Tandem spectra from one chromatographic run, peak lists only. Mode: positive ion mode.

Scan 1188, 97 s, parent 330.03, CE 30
**Vs (above 70% of base peak)** 220.96
**S (30-70%)** 220.98, 301.48, 301.50
**M (10-30%)** 65.49, 74.08, 153.39, 154.17, 197.65, 208.90

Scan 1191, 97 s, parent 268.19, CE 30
**Vs (above 70% of base peak)** 223.84
**S (30-70%)** 50.38, 68.39, 68.72, 84.94, 89.13, 146.34, 180.00, 198.41, 258.42

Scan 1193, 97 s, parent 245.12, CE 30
**Vs (above 70% of base peak)** 225.09
**S (30-70%)** 62.86, 68.14, 68.17, 92.22, 102.21, 146.86, 171.16, 194.17, 212.99

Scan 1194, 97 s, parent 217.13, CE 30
**Vs (above 70% of base peak)** 62.88, 65.30, 65.32, 65.37, 81.74, 84.42, 137.29, 146.45, 162.48, 174.60

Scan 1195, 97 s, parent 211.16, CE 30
**Vs (above 70% of base peak)** 56.72, 64.54, 68.15, 78.01, 87.22, 93.64, 118.45, 185.10, 195.11

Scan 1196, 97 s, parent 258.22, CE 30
**Vs (above 70% of base peak)** 223.44
**S (30-70%)** 62.81, 62.88, 73.96, 82.85, 100.58, 131.88, 150.78, 223.45, 241.74

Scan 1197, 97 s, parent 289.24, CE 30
**Vs (above 70% of base peak)** 223.44
**S (30-70%)** 66.29, 77.86, 77.92, 86.98, 96.34, 135.87, 161.83, 194.17, 263.60

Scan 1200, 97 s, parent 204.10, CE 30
**Vs (above 70% of base peak)** 62.84, 64.40, 65.58, 68.17, 68.20, 81.73, 87.74, 135.42, 136.92, 183.07

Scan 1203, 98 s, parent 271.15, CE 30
**Vs (above 70% of base peak)** 223.77, 223.78
**S (30-70%)** 66.05, 73.77, 77.89, 108.97, 113.97, 167.09, 186.44, 262.90

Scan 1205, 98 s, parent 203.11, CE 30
**Vs (above 70% of base peak)** 54.42, 55.52, 59.50, 62.40, 63.05, 66.29, 80.92, 104.85, 111.66, 128.94

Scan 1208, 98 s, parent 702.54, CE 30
**Vs (above 70% of base peak)** 221.74
**M (10-30%)** 62.86, 62.87, 65.38, 96.73, 98.87, 301.49, 357.52, 411.09, 660.58

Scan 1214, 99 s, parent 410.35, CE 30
**Vs (above 70% of base peak)** 224.37, 224.38
**S (30-70%)** 50.38, 62.85, 68.03, 73.89, 92.49, 97.80, 101.93, 365.03

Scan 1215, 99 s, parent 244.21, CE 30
**Vs (above 70% of base peak)** 224.36
**S (30-70%)** 63.44, 64.39, 65.19, 66.00, 73.60, 90.74, 93.56, 101.78, 221.74

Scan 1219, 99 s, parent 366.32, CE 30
**Vs (above 70% of base peak)** 221.21
**M (10-30%)** 51.29, 62.88, 62.98, 65.47, 81.74, 144.83, 155.02, 182.96, 301.49

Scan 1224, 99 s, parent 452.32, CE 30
**Vs (above 70% of base peak)** 221.40
**S (30-70%)** 301.48
**M (10-30%)** 53.96, 58.49, 71.11, 81.83, 92.25, 144.72, 211.85, 370.13

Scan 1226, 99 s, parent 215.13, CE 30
**Vs (above 70% of base peak)** 60.57, 62.38, 65.36, 65.47, 88.26, 92.45, 100.46, 135.21, 170.05, 180.30

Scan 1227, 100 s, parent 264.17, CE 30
**Vs (above 70% of base peak)** 223.92
**S (30-70%)** 53.93, 54.35, 61.69, 63.45, 68.71, 74.62, 105.17, 225.05, 249.18

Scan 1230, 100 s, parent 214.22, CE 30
**Vs (above 70% of base peak)** 68.15, 68.22, 70.97, 74.05, 74.15, 77.23, 100.49, 102.32, 107.44, 120.32

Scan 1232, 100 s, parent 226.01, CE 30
**Vs (above 70% of base peak)** 222.63
**M (10-30%)** 65.44, 68.16, 73.96, 92.67, 109.63, 110.97, 116.13, 175.02, 181.45

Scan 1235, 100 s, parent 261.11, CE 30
**Vs (above 70% of base peak)** 224.72
**S (30-70%)** 59.96, 62.84, 64.75, 80.63, 80.75, 92.70, 119.21, 129.80, 152.12

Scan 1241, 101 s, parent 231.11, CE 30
**Vs (above 70% of base peak)** 224.17
**S (30-70%)** 58.16, 62.86, 68.22, 77.22, 80.87, 114.91, 130.95, 153.43, 197.66

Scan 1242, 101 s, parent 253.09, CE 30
**Vs (above 70% of base peak)** 224.81
**S (30-70%)** 59.56, 64.48, 68.01, 80.83, 88.51, 104.04, 110.25, 187.99

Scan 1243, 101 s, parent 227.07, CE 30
**Vs (above 70% of base peak)** 63.37, 68.53, 72.05, 109.48, 198.27, 224.79
**S (30-70%)** 61.68, 66.00, 110.29, 160.52

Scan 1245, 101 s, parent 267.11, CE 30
**Vs (above 70% of base peak)** 224.78
**S (30-70%)** 62.98, 68.18, 79.40
**M (10-30%)** 61.36, 68.16, 68.25, 163.44, 175.13, 187.39

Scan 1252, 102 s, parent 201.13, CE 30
**Vs (above 70% of base peak)** 51.80, 55.37, 64.68, 64.74, 65.46, 65.58, 77.16, 77.45, 125.92, 177.76

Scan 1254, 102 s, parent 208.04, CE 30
**Vs (above 70% of base peak)** 59.58, 65.24, 67.12, 74.07, 80.65, 93.24, 118.97
**S (30-70%)** 55.31, 55.31, 87.75

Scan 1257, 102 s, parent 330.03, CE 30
**Vs (above 70% of base peak)** 223.28
**M (10-30%)** 68.24, 80.88, 86.19, 102.11, 115.93, 149.87, 229.94, 236.86, 298.31

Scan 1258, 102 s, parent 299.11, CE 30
**Vs (above 70% of base peak)** 221.71
**M (10-30%)** 62.90, 68.25, 70.97, 80.76, 83.51, 124.72, 139.22, 192.81, 209.80

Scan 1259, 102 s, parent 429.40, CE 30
**Vs (above 70% of base peak)** 225.28
**S (30-70%)** 65.35, 65.35, 73.99, 74.00, 93.79, 178.87, 231.19, 244.84, 252.52

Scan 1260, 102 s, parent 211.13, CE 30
**Vs (above 70% of base peak)** 68.22, 71.01, 74.15, 83.68, 102.10, 119.56, 150.30, 179.83, 201.95, 208.16

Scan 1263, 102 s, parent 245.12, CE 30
**Vs (above 70% of base peak)** 225.10
**S (30-70%)** 62.93, 65.42, 65.45, 65.48, 67.25, 68.22, 68.63, 86.98, 111.34

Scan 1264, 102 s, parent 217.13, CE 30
**Vs (above 70% of base peak)** 65.37, 66.66, 73.95, 74.01, 77.16, 80.19, 88.40, 112.17, 123.80, 161.24

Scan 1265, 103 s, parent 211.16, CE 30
**Vs (above 70% of base peak)** 56.59, 61.13, 80.38, 83.50, 85.25, 94.75, 103.46, 112.07, 160.54, 207.55

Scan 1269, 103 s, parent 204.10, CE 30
**Vs (above 70% of base peak)** 50.54, 62.78, 62.89, 72.91, 77.15, 112.44, 112.58, 160.99, 166.93, 202.01

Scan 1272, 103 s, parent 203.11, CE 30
**Vs (above 70% of base peak)** 56.14, 62.95, 70.19, 77.14, 92.89, 96.11, 107.66, 123.43, 168.64, 191.95

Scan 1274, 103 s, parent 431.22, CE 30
**Vs (above 70% of base peak)** 301.49
**S (30-70%)** 53.98, 61.23, 68.09, 100.98, 113.31, 133.49, 165.01, 168.92, 386.31

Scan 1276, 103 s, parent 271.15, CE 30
**Vs (above 70% of base peak)** 223.78
**S (30-70%)** 56.52, 58.77, 58.80, 66.43, 71.83, 80.46, 121.73, 197.14, 267.39

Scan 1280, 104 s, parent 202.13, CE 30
**Vs (above 70% of base peak)** 60.50, 62.94, 67.36, 77.37, 77.37, 91.87, 109.28, 131.91, 134.71, 188.21

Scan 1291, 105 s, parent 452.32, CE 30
**Vs (above 70% of base peak)** 222.34
**S (30-70%)** 68.01, 68.21, 96.13, 104.90, 222.35, 301.48, 301.49, 406.32, 432.10

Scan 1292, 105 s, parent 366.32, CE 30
**Vs (above 70% of base peak)** 221.12
**M (10-30%)** 65.58, 71.00, 84.45, 114.06, 122.99, 145.11, 148.31, 201.62, 301.48

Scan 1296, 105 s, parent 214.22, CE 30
**Vs (above 70% of base peak)** 54.16, 62.84, 68.14, 70.95, 72.51, 73.98, 74.09, 77.29, 80.75, 84.44

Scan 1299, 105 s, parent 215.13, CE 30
**Vs (above 70% of base peak)** 50.63, 55.49, 70.93, 70.95, 71.26, 76.83, 77.18, 77.20, 91.23, 194.38

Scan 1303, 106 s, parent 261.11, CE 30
**Vs (above 70% of base peak)** 221.30
**M (10-30%)** 52.71, 62.58, 65.21, 66.47, 79.55, 110.67, 119.02, 158.06, 173.59

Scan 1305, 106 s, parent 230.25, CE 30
**Vs (above 70% of base peak)** 225.34
**S (30-70%)** 54.83, 70.66, 73.67, 73.69, 76.42, 81.36, 102.15, 199.77, 214.80

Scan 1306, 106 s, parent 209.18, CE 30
**Vs (above 70% of base peak)** 58.00, 58.65, 63.35, 65.72, 67.92, 71.20, 76.62, 81.10, 96.76, 112.19

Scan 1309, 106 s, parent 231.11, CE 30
**Vs (above 70% of base peak)** 224.18
**S (30-70%)** 62.82, 62.83, 65.36, 65.37, 65.37, 68.74, 80.78, 185.05, 210.27

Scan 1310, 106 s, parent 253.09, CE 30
**Vs (above 70% of base peak)** 221.62
**M (10-30%)** 53.83, 70.76, 83.90, 102.23, 108.01, 132.38, 156.48, 175.75, 231.89

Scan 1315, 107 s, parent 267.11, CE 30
**Vs (above 70% of base peak)** 224.78, 224.79
**S (30-70%)** 59.56, 65.43, 68.15, 70.95, 73.18, 81.73, 118.09, 131.80

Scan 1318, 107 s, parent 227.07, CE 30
**Vs (above 70% of base peak)** 54.22, 60.91, 68.59, 71.49, 77.85, 78.11, 85.72, 108.22, 121.08, 224.81

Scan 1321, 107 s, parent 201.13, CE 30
**Vs (above 70% of base peak)** 60.82, 64.53, 65.59, 68.41, 74.31, 84.79, 90.52, 125.98, 154.54, 170.47

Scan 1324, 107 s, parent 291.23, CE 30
**Vs (above 70% of base peak)** 223.41
**S (30-70%)** 55.08, 58.76, 61.62, 63.45, 68.74, 98.04, 223.40, 225.03, 246.64

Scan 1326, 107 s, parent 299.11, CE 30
**Vs (above 70% of base peak)** 222.80
**S (30-70%)** 77.53, 108.20
**M (10-30%)** 66.13, 77.33, 77.39, 78.44, 100.77, 108.06, 171.78

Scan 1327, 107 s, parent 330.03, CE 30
**Vs (above 70% of base peak)** 58.04, 81.73, 82.22, 87.60, 97.38, 159.25, 165.69, 171.93, 223.83, 301.50

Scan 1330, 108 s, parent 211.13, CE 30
**Vs (above 70% of base peak)** 63.43, 65.97, 65.98, 68.69, 71.61, 80.97, 81.58, 95.75, 101.70, 115.25

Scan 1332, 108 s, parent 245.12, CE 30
**Vs (above 70% of base peak)** 225.10
**S (30-70%)** 62.91, 65.42, 68.10, 68.13, 77.33, 84.52, 88.49, 152.92, 155.90

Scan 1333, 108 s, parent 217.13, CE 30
**Vs (above 70% of base peak)** 52.64, 62.78, 62.83, 65.49, 68.08, 84.23, 92.03, 159.35, 171.48, 207.50

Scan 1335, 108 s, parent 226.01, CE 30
**Vs (above 70% of base peak)** 220.97, 220.98
**M (10-30%)** 77.24, 84.44, 88.21, 88.90, 104.38, 128.38, 184.74, 219.09

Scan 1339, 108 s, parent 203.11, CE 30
**Vs (above 70% of base peak)** 50.75, 59.79, 63.64, 68.10, 68.14, 70.97, 92.68, 134.97, 179.60, 203.29

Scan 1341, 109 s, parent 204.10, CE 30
**Vs (above 70% of base peak)** 54.93, 63.31, 74.00, 78.64, 80.73, 81.73, 95.25, 150.00, 157.14, 201.75

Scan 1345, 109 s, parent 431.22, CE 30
**Vs (above 70% of base peak)** 222.03
**S (30-70%)** 65.47, 84.49, 209.50, 301.49
**M (10-30%)** 62.86, 68.10, 74.05, 74.14, 148.18

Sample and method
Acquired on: Thermo Q Exactive HF-X Orbitrap
Preparation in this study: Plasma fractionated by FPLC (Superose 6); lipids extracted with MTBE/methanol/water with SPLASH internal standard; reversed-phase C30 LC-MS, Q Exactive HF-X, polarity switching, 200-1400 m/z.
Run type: pooled QC
Method: reversed phase C30, polarity switching
Run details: sec fraction: QC Pool; sample source: Plasma VLDL Fraction; chromatography: Reversed phase; Thermo Accucore C30 (150 x 2.1 mm, 2.6 µm)
Study: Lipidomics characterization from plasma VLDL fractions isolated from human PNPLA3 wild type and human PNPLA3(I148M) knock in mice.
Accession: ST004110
